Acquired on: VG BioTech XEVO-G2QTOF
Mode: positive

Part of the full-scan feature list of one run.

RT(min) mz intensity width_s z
5.52 583.216 5.7e2 3 -
5.56 123.080 3.1e2 5 -
5.59 125.095 1.8e2 6 -
5.73 441.299 1.9e3 3 -
5.73 169.086 8.1e2 5 -
5.73 423.288 5.6e2 2 -
5.73 151.074 2.1e2 3 -
5.74 255.214 2.4e2 3 -
5.74 171.095 1.0e2 7 -
5.74 145.102 9.8e1 9 -
5.74 225.167 9.1e1 4 -
5.83 97.064 3.4e1 9 -
5.86 570.230 9.8e1 5 -
5.86 549.220 5.8e1 3 -
5.87 169.086 1.8e3 5 1
5.87 567.227 1.3e3 6 -
5.87 125.097 2.1e2 5 -
5.87 531.199 1.6e2 8 -
5.87 381.133 1.3e2 5 -
5.88 125.059 9.0e1 6 -
5.88 151.073 7.5e1 5 -
5.90 123.081 2.4e2 4 -
5.97 211.148 4.3e1 4 -
5.98 568.239 8.1e1 1 -
6.05 169.085 4.0e2 6 -
6.42 433.235 7.5e1 1 -
6.49 439.283 2.1e2 2 -
6.50 133.099 4.3e1 4 -
6.71 255.207 5.7e1 3 -
6.72 169.085 1.6e2 4 -
6.72 405.276 1.1e2 3 -
6.79 450.236 1.6e2 4 -
6.79 403.228 3.8e1 2 -
6.79 449.224 2.6e2 1 -
6.79 197.099 4.1e1 4 -
6.89 283.168 1.7e3 3 -
6.89 433.244 7.7e2 3 1
6.89 416.245 9.8e1 2 -
6.89 976.517 9.0e1 2 -
6.90 973.530 3.9e3 6 1
